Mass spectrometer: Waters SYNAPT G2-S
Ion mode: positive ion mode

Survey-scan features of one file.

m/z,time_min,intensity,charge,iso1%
273.168,14.55,6.8e2,-,-
477.263,14.56,3.3e4,-,-
388.180,14.59,7.5e2,-,-
621.304,14.59,6.5e2,1,39
486.281,14.60,8.5e2,-,-
564.332,14.60,6.3e2,-,-
489.264,14.61,1.5e3,1,39
530.291,14.61,6.3e2,-,-
432.205,14.61,1.2e3,-,-
318.199,14.62,7.2e2,-,-
464.252,14.62,6.2e2,-,-
588.381,14.64,7.2e2,-,-
295.195,14.64,7.3e2,2,19
303.072,14.65,6.2e2,1,24
435.245,14.65,8.5e2,1,20
448.248,14.70,6.3e2,-,-
296.695,14.71,8.0e2,-,-
633.389,14.71,1.4e3,-,-
591.379,14.71,7.8e2,-,-
479.268,14.72,1.4e3,-,-
369.287,14.73,1.3e3,-,-
407.259,14.73,8.7e2,-,-
435.244,14.73,6.5e2,-,-
591.374,14.79,6.2e2,-,-
434.242,14.81,1.7e3,-,-
508.323,14.82,7.9e2,-,-
479.269,14.83,7.8e2,-,-
486.282,14.83,8.0e2,-,-
318.201,14.83,6.9e2,-,-
499.295,14.84,1.2e3,-,-
485.280,14.84,2.2e3,-,-
517.305,14.84,7.1e2,1,44
545.307,14.84,1.6e3,1,27
191.147,14.84,7.4e2,-,-
310.692,14.84,6.3e2,-,-
478.266,14.85,1.6e3,-,-
489.265,14.88,6.3e2,1,37
500.280,14.96,1.0e3,-,-
486.282,14.97,7.1e2,1,39
544.306,14.98,4.0e3,-,-
591.382,14.99,7.4e2,-,-
303.070,14.99,7.1e2,1,24
431.222,15.01,6.4e2,1,33
403.259,15.02,7.4e2,-,-
566.335,15.02,7.2e2,-,-
621.303,15.05,7.9e2,-,-
294.672,15.05,7.4e2,-,-
296.697,15.05,7.1e2,-,-
500.282,15.05,9.0e2,-,-
434.253,15.05,6.1e2,-,-
237.636,15.05,8.3e2,-,-
520.323,15.06,9.1e2,1,19
619.370,15.08,6.2e2,-,-
591.380,15.09,6.9e2,-,-
665.313,15.10,7.8e2,-,-
620.303,15.14,1.7e3,-,-
310.191,15.15,1.8e3,1,22
473.285,15.18,6.5e2,-,-
545.307,15.18,1.5e3,1,30
434.252,15.18,6.4e2,-,-
621.305,15.19,7.1e2,1,42
500.279,15.21,1.4e3,-,-
317.199,15.22,4.7e3,-,-
434.242,15.22,1.2e3,-,-
472.284,15.23,1.7e3,-,-
551.318,15.28,1.3e3,-,-
619.370,15.29,6.4e2,1,41
303.069,15.40,7.4e2,-,-
317.700,15.40,1.9e3,-,-
507.256,15.40,6.7e2,1,45
434.244,15.44,1.1e3,-,-
296.694,15.45,9.0e2,-,-
303.070,15.46,8.8e2,-,-
465.263,15.46,8.0e2,1,48
564.331,15.47,2.1e3,-,-
506.271,15.47,8.0e2,-,-
294.693,15.49,1.5e3,-,-
407.258,15.49,1.3e3,-,-
140.002,15.49,1.0e3,-,-
544.307,15.50,9.2e2,-,-
551.281,15.51,7.8e2,-,-
479.277,15.51,6.5e2,1,31
434.255,15.51,8.7e2,-,-
295.195,15.52,7.0e2,-,-
296.193,15.53,2.4e3,-,-
434.238,15.54,9.6e2,-,-
591.378,15.54,9.7e2,1,29
318.199,15.54,7.8e2,-,-
434.252,15.59,9.0e2,-,-
168.618,15.61,6.3e2,-,-
221.030,15.62,2.5e3,-,-
463.246,15.64,7.1e2,-,-
263.077,15.64,7.1e2,-,-
517.305,15.65,1.1e3,1,38
434.243,15.66,1.1e3,-,-
492.308,15.66,6.9e2,-,-
479.277,15.66,6.6e2,-,-
569.337,15.66,8.1e2,-,-
191.147,15.67,8.9e2,-,-
245.067,15.68,2.0e3,-,-
434.254,15.68,7.0e2,-,-
158.997,15.69,7.3e2,-,-
168.619,15.69,7.2e2,-,-
550.316,15.69,4.9e3,1,34
433.255,15.69,2.6e3,-,-
619.373,15.71,6.8e2,1,26
434.238,15.73,7.3e2,-,-
369.287,15.73,1.3e3,1,37
478.265,15.73,9.4e2,-,-
434.253,15.74,6.6e2,-,-
294.693,15.74,1.3e3,-,-
303.069,15.74,6.9e2,1,29
465.262,15.74,8.8e2,-,-
588.384,15.74,7.8e2,-,-
507.256,15.79,7.7e2,-,-
434.247,15.79,8.2e2,-,-
551.284,15.79,9.0e2,-,-
279.094,15.82,7.0e2,-,-
478.266,15.83,9.7e2,-,-
168.618,15.85,6.8e2,-,-
434.239,15.86,6.4e2,-,-
633.389,15.86,3.1e3,-,-
288.218,15.91,6.1e5,1,14
229.144,15.91,1.3e4,1,11
575.427,15.91,8.5e3,1,33
386.186,15.91,2.8e3,1,20
251.126,15.91,2.6e3,1,18
144.102,15.91,7.8e2,-,-
127.112,15.92,9.3e2,-,-
85.029,15.93,5.6e3,1,5
310.199,15.93,2.8e3,1,19
634.391,15.93,1.0e3,-,-
588.379,15.95,1.3e3,-,-
434.239,15.99,7.7e2,-,-
168.618,16.00,8.5e2,-,-
450.345,16.05,6.7e2,-,-
158.998,16.05,6.4e2,-,-
317.700,16.08,1.2e3,-,-
549.332,16.08,8.8e2,-,-
564.332,16.08,3.3e3,1,37
381.287,16.11,1.7e4,-,-
517.306,16.11,9.8e2,-,-
479.276,16.12,6.8e2,1,22
433.256,16.14,7.2e2,-,-
588.376,16.15,9.3e2,-,-
294.694,16.16,1.3e3,-,-
434.242,16.17,7.5e2,-,-
633.389,16.19,1.6e3,-,-
382.290,16.20,3.8e3,-,-
395.766,16.20,6.9e2,-,-
336.229,16.20,1.0e3,1,19
478.266,16.21,8.9e2,-,-
531.321,16.22,7.6e2,-,-
477.263,16.24,2.6e3,-,-
588.380,16.24,1.2e3,-,-
473.324,16.30,6.8e2,-,-
499.295,16.30,1.0e3,-,-
517.300,16.31,6.5e2,-,-
191.147,16.33,1.1e3,-,-
168.618,16.33,6.4e2,-,-
336.229,16.34,7.8e2,1,19
434.239,16.36,8.8e2,-,-
158.013,16.39,7.6e2,-,-
550.318,16.43,7.5e2,-,-
191.147,16.47,1.0e3,-,-
531.321,16.48,9.2e2,1,41
434.241,16.55,8.4e2,-,-
191.148,16.57,6.2e2,-,-
388.253,16.59,9.0e2,-,-
473.318,16.60,6.4e2,-,-
317.201,16.63,6.5e2,-,-
550.331,16.65,6.8e2,-,-
433.238,16.66,2.5e3,-,-
500.279,16.67,1.0e3,-,-
351.196,16.70,1.3e3,-,-
294.694,16.76,7.4e2,-,-
434.242,16.76,7.2e2,-,-
463.248,16.76,8.2e2,-,-
410.291,16.77,6.6e2,-,-
374.757,16.79,8.3e2,-,-
500.283,16.82,8.3e2,1,40
407.222,16.83,6.2e2,-,-
473.323,16.83,1.3e3,1,42
550.334,16.84,7.5e2,-,-
332.228,16.86,1.8e3,-,-
396.262,16.86,8.6e2,-,-
550.318,16.87,6.9e2,-,-
433.256,16.87,7.2e2,-,-
531.321,16.89,6.2e2,-,-
473.826,16.91,7.7e2,-,-
294.693,16.92,9.1e2,-,-
550.329,16.93,8.0e2,-,-
410.291,16.93,7.0e2,-,-
374.943,16.94,6.5e2,-,-
588.379,16.95,9.9e2,-,-
434.245,16.95,6.5e2,-,-
433.254,16.98,6.3e2,-,-
294.218,16.99,2.0e3,1,16
372.756,17.01,1.5e3,-,-
564.331,17.01,6.9e2,1,23
